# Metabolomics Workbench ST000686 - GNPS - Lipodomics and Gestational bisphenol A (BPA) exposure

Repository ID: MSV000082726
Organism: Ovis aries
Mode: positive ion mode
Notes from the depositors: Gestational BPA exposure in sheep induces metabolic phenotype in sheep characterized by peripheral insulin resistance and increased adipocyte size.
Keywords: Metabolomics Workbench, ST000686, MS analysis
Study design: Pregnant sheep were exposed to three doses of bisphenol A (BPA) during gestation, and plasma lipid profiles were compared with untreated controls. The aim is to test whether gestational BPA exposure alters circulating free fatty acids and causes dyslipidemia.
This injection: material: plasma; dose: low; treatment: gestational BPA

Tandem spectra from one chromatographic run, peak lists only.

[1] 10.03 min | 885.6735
'184.0746','1' '364.3646','1' '565.5099','2' '566.5184','2' '588.5020','1' '589.5441','1' '602.5314','1' '603.5353','1' '605.5098','1' '797.7433','1' '863.7094','3' '868.7505','3' '882.7889','1' '885.6758','100'

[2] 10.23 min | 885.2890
'287.2385','10' '563.5021','37' '564.5046','55' '565.5151','17' '566.5206','17' '580.8284','42' '581.8391','29' '586.4876','15' '598.4860','15' '600.5052','14' '612.5114','20' '612.8849','32' '613.8939','15' '625.5179','10' '626.5175','16' '851.7068','31' '868.7468','43' '885.2891','100'

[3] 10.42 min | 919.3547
'612.8867','6' '613.8917','52' '614.8951','71' '615.8998','11' '916.3812','2' '919.3497','100'

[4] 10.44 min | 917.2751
'611.8790','18' '612.8839','100' '613.8903','76' '614.8937','12' '914.3828','3'

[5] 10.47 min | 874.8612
'261.2201','2' '263.2375','3' '313.2735','5' '339.2878','5' '551.5020','6' '573.4865','27' '575.5020','91' '577.5173','100' '579.5322','20' '589.5176','2' '601.5172','86' '603.5330','30' '605.5497','5' '839.7424','3' '856.8431','7' '857.7575','14' '874.8521','21'

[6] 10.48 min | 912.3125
'565.5161','3' '591.5323','23' '601.5165','4' '603.5320','6' '607.8526','18' '608.8577','25' '609.8641','21' '610.8714','13' '611.5042','4' '611.8765','10' '612.8835','7' '613.5179','5' '613.8886','3' '625.5169','7' '639.5314','2' '894.8586','3' '895.7728','6' '912.3118','100'

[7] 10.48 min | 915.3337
'593.5448','1' '594.5513','1' '609.8651','4' '610.8712','35' '611.8777','38' '612.8837','23' '613.8889','8' '614.8951','1' '915.3313','100'

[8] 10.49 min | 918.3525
'612.8840','11' '613.8906','88' '614.8945','12' '918.3484','100'

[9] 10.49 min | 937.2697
'591.5297','1' '612.8829','2' '613.8898','21' '614.8932','3' '624.5084','1' '632.9243','1' '633.6480','1' '637.5181','1' '655.5447','1' '855.7360','1' '879.7410','5' '918.2714','6' '918.3655','1' '918.7562','3' '918.8826','2' '919.8868','3' '937.2635','100'

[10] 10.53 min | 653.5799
'133.0999','1' '135.1166','1' '137.1327','1' '147.1153','1' '161.1315','1' '175.1456','1' '233.2248','1' '243.2089','1' '247.2451','1' '285.2396','21' '287.2567','1' '287.2935','1' '369.3503','9' '370.3525','4' '653.5825','100'

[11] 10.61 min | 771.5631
'161.1348','1' '184.0727','2' '215.1775','1' '243.2131','1' '287.2709','1' '343.1947','43' '361.2032','1' '369.3528','11' '403.2128','3' '771.5546','100'

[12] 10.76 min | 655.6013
'133.1016','1' '135.1170','1' '147.1162','1' '149.1318','1' '161.1321','2' '175.1464','1' '205.1915','1' '215.1779','1' '229.1930','1' '243.2100','1' '257.2250','1' '259.2424','1' '286.2536','1' '287.2541','23' '369.3506','12' '370.3536','5' '653.4647','1' '655.5965','100'

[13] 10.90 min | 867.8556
'253.2527','3' '579.5327','71' '580.5360','100' '865.0167','2'

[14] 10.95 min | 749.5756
'135.1187','2' '147.1175','3' '161.1328','2' '175.1446','1' '184.0747','2' '219.2104','1' '243.2097','1' '247.2440','2' '257.2245','3' '259.2419','1' '321.2090','14' '339.2221','1' '369.3498','45' '381.2296','9' '673.5825','3' '732.5861','3' '732.7828','1' '749.5751','100'

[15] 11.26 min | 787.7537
'184.0727','33' '185.0763','3' '727.4872','1' '769.7809','1' '769.8116','1' '785.0756','2' '787.7501','100'

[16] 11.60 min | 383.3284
'301.1411','100' '301.2123','6' '302.1462','5' '322.8914','2' '383.3304','84'

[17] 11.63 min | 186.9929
'85.9454','7' '88.0203','7' '104.9926','100' '105.0130','3' '127.9559','35' '145.0952','7' '145.9173','3' '145.9654','5' '169.9658','36' '186.9943','17'

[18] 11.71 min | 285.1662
'98.9759','3' '120.9670','2' '155.0304','25' '165.0039','28' '165.9654','3' '173.0420','7' '181.0135','6' '183.0192','4' '199.0248','3' '202.9705','3' '224.9637','5' '225.0488','3' '225.0599','3' '225.1860','4' '226.9975','4' '229.1057','13' '247.1156','2' '285.1669','100'

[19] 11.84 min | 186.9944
'84.0831','5' '85.9472','3' '88.0240','9' '104.9927','100' '113.9400','2' '117.9384','2' '127.9556','36' '145.0985','9' '145.9648','2' '169.9652','42' '186.9946','26'

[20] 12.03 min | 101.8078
'57.0721','4' '58.0674','55' '60.0468','63' '60.0835','100' '72.0822','9' '74.0978','29'
